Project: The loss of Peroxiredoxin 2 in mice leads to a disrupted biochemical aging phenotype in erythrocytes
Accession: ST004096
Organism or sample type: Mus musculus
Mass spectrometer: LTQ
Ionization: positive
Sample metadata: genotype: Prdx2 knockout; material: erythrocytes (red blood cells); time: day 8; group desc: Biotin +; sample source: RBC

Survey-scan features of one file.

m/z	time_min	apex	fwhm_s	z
329.9	2.66	2.2e4	27	-
218.1	2.66	1.9e4	6	-
411.2	2.67	3.0e4	5	-
273.1	2.67	1.1e4	6	-
248.0	2.67	7.4e3	5	-
121.2	2.68	3.4e4	5	-
172.2	2.68	2.5e4	6	-
194.2	2.68	2.4e4	6	-
162.1	2.68	1.9e4	5	-
161.1	2.68	1.7e4	6	-
241.1	2.68	1.0e4	5	-
128.2	2.68	9.4e3	6	-
383.5	2.68	8.7e3	3	-
409.3	2.68	8.1e3	9	-
327.2	2.68	6.7e3	4	-
258.1	2.69	2.1e4	2	-
363.2	2.69	1.4e4	3	1
226.1	2.69	8.9e3	5	-
257.1	2.69	8.7e3	5	-
270.2	2.69	7.3e3	4	-
357.3	2.70	2.1e4	2	-
211.1	2.70	1.2e4	6	-
164.0	2.71	3.1e4	6	-
298.1	2.71	6.8e3	11	-
209.9	2.71	2.9e4	5	-
323.3	2.71	1.4e4	4	-
299.1	2.71	1.1e4	16	-
487.1	2.71	7.5e3	2	-
209.1	2.72	3.7e4	2	-
654.0	2.72	1.2e4	2	-
149.1	2.73	3.6e4	32	-
333.1	2.73	9.2e3	5	-
379.7	2.73	9.0e3	2	-
334.1	2.73	8.1e3	5	-
330.9	2.73	3.4e4	2	-
156.2	2.73	2.4e4	2	-
368.0	2.73	1.8e4	2	-
597.9	2.73	1.6e4	3	-
351.9	2.73	1.3e4	2	-
349.2	2.73	1.3e4	2	-
387.8	2.73	1.2e4	3	-
281.2	2.73	1.1e4	2	-
382.0	2.73	1.1e4	1	-
466.0	2.73	7.7e3	3	-
439.3	2.73	6.8e3	2	-
379.2	2.73	6.7e3	4	-
595.9	2.74	3.8e4	2	-
416.1	2.74	3.2e4	2	-
526.1	2.74	2.0e4	4	-
851.8	2.74	1.9e4	2	-
295.2	2.74	1.9e4	4	-
370.0	2.74	1.8e4	3	1
319.8	2.74	1.7e4	3	-
523.0	2.74	1.4e4	3	-
237.2	2.74	1.4e4	2	-
309.1	2.74	1.1e4	4	-
262.0	2.74	9.4e3	8	-
110.1	2.74	8.7e3	3	-
467.8	2.74	8.4e3	3	-
568.3	2.74	8.0e3	3	-
381.0	2.74	8.0e3	4	-
501.9	2.74	7.3e3	3	-
478.0	2.74	6.8e3	4	-
595.2	2.75	5.6e4	1	-
222.0	2.75	4.2e4	3	-
383.7	2.75	3.2e4	3	-
854.4	2.75	2.6e4	2	-
415.3	2.75	1.9e4	3	-
387.1	2.75	1.5e4	2	-
638.0	2.75	1.5e4	2	-
511.9	2.75	1.4e4	2	-
117.2	2.75	1.3e4	20	-
521.8	2.75	1.3e4	4	-
849.6	2.75	1.2e4	2	1
421.2	2.75	1.1e4	4	-
343.0	2.75	1.1e4	3	-
351.2	2.75	1.0e4	3	-
655.9	2.75	9.5e3	2	-
306.1	2.75	1.6e4	2	-
297.2	2.75	9.7e3	14	-
350.1	2.75	7.3e3	3	-
104.2	2.76	2.2e4	56	-
233.3	2.76	1.5e4	5	-
339.6	2.76	1.3e4	3	-
308.1	2.76	9.9e3	5	-
253.1	2.76	8.7e3	26	-
338.1	2.76	6.7e3	2	-
416.3	2.77	7.9e3	5	-
316.1	2.77	7.9e3	8	-
408.0	2.77	1.1e4	6	-
418.4	2.77	9.7e3	7	-
383.3	2.77	8.0e3	4	-
272.1	2.78	2.5e4	3	-
274.0	2.78	1.2e4	9	-
328.1	2.78	7.0e3	3	-
411.9	2.79	3.3e4	10	-
273.1	2.79	9.0e3	7	-
430.2	2.79	6.3e4	2	1
141.2	2.79	1.2e4	12	-
257.1	2.80	1.9e4	3	-
162.1	2.80	1.9e4	24	-
458.9	2.80	8.5e3	3	-
186.1	2.81	6.0e4	47	-
121.1	2.81	2.9e4	11	-
252.1	2.81	2.0e4	3	-
270.1	2.81	1.6e4	2	-
107.2	2.81	1.3e4	47	-
560.2	2.82	1.5e4	3	1
318.1	2.82	1.4e4	3	-
283.1	2.82	9.8e3	12	-
412.9	2.82	7.6e3	5	-
340.3	2.82	2.1e4	2	1
339.2	2.82	1.2e4	2	-
243.1	2.82	9.8e3	10	-
547.2	2.82	7.6e3	2	1
500.1	2.83	1.2e4	3	1
280.0	2.83	8.7e3	12	-
307.2	2.83	7.8e3	8	-
286.1	2.85	8.7e3	11	-
332.0	2.85	7.1e3	9	-
125.2	2.85	9.9e3	12	-
394.4	2.86	4.3e4	5	-
325.3	2.86	1.8e4	12	-
407.2	2.86	1.2e4	3	-
385.2	2.86	9.0e3	3	-
190.1	2.87	2.1e4	11	-
416.1	2.87	1.6e4	2	-
194.1	2.89	2.8e4	7	-
211.0	2.89	2.4e4	3	-
278.3	2.89	1.4e4	5	-
312.1	2.89	8.5e3	4	-
195.1	2.90	6.1e4	47	-
214.1	2.90	1.6e4	10	-
410.2	2.90	1.4e4	7	-
407.6	2.91	7.3e3	7	-
132.2	2.92	1.4e4	25	-
298.1	2.92	7.5e3	17	-
810.9	2.92	7.1e3	6	-
364.9	2.93	4.6e4	2	1
347.2	2.93	2.6e4	2	-
348.2	2.93	2.0e4	2	-
364.2	2.93	1.3e4	3	-
381.4	2.93	8.4e3	4	-
415.3	2.93	1.6e4	2	-
416.3	2.93	8.4e3	2	-
345.3	2.94	1.3e4	2	-
265.2	2.94	9.3e3	5	-
126.2	2.94	8.6e3	26	-
275.1	2.94	6.8e3	13	-
490.8	2.95	5.5e4	2	1
411.6	2.95	2.8e4	11	-
303.9	2.95	1.8e4	3	-
413.1	2.95	1.4e4	2	1
427.9	2.95	9.8e3	3	-
426.0	2.95	8.9e3	13	-
374.4	2.95	7.1e3	3	-
333.1	2.95	6.9e3	2	-
637.7	2.95	4.9e4	2	1
265.9	2.95	3.5e4	3	-
268.0	2.95	3.0e4	2	-
640.1	2.95	2.1e4	3	-
640.9	2.95	1.7e4	2	-
305.8	2.95	1.6e4	2	-
144.2	2.95	1.6e4	25	-
277.1	2.95	1.3e4	2	-
372.1	2.95	1.2e4	2	-
377.9	2.95	1.2e4	2	-
379.5	2.95	1.2e4	2	-
351.9	2.95	1.0e4	2	-
430.9	2.95	9.0e3	2	-
793.7	2.95	7.5e3	2	-
639.5	2.96	3.2e4	3	-
376.9	2.96	1.6e4	3	-
488.0	2.96	1.5e4	2	-
587.8	2.96	1.4e4	3	-
318.2	2.96	1.1e4	2	-
400.3	2.96	8.7e3	4	-
349.9	2.96	8.5e3	2	-
426.8	2.96	7.9e3	3	-
806.7	2.96	7.7e3	3	1
382.3	2.96	7.5e3	2	-
423.8	2.96	7.4e3	2	-
408.2	2.97	8.7e3	9	-
317.2	2.97	8.7e3	4	-
216.1	2.97	1.9e4	13	-
398.1	2.97	7.7e3	6	-
214.1	2.98	4.4e4	3	-
232.1	2.98	2.0e4	4	-
326.4	2.98	1.1e4	15	-
154.2	2.98	8.7e3	13	-
134.2	2.99	1.5e4	12	-
328.0	2.99	8.5e3	3	-
291.0	2.99	7.0e3	4	-
142.1	3.00	5.3e4	2	-
294.1	3.00	1.1e4	2	-
441.1	3.00	7.8e3	4	1
515.1	3.00	7.7e3	1	-
451.3	3.00	7.5e3	2	-
280.1	3.01	2.0e4	2	-
498.9	3.01	7.7e3	1	-
